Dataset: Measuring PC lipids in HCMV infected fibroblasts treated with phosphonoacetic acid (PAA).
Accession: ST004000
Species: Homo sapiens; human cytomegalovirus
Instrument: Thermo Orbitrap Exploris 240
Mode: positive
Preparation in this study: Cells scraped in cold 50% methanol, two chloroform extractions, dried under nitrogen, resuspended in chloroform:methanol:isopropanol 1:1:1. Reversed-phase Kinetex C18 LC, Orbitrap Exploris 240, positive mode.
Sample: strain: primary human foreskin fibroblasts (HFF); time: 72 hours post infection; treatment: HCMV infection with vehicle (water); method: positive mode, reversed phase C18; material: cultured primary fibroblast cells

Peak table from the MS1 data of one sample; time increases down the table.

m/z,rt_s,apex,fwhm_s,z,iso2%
763.657,97,8.1e4,15,-,-
492.649,97,7.7e4,26,-,-
773.567,97,7.6e4,18,-,-
914.334,97,6.9e4,23,-,-
856.375,97,6.9e4,15,-,-
743.761,97,6.7e4,20,-,-
1290.241,97,6.1e4,16,-,-
1302.149,97,6.0e4,12,-,-
356.280,98,4.6e5,21,1,-
256.821,98,2.8e5,28,-,-
370.295,98,2.7e5,29,1,-
781.553,98,9.4e4,22,-,-
792.500,98,7.6e4,22,-,-
724.483,98,7.0e4,5,-,-
309.127,98,6.8e4,20,-,-
1294.159,98,6.5e4,14,-,-
428.700,98,6.3e4,26,-,-
1283.288,98,6.2e4,19,-,-
666.525,98,6.0e4,10,-,-
273.167,99,2.0e5,18,-,-
796.420,99,1.2e5,21,-,-
215.125,99,9.4e4,19,-,-
788.505,101,1.4e5,16,-,-
800.413,101,1.3e5,17,-,-
783.550,101,1.1e5,23,-,-
778.595,101,1.1e5,21,-,-
974.289,101,1.0e5,7,-,-
251.185,101,1.0e5,25,-,-
548.611,101,9.2e4,21,-,-
233.078,101,8.3e4,13,-,-
768.684,101,6.1e4,30,-,-
780.592,102,9.6e4,25,-,-
786.508,102,9.6e4,19,-,-
794.422,102,8.2e4,21,-,-
776.598,102,8.0e4,24,-,-
771.643,102,6.1e4,20,-,-
367.132,103,1.2e5,29,-,-
217.107,103,1.1e5,37,-,-
790.503,103,1.0e5,19,-,-
775.637,103,7.3e4,22,-,-
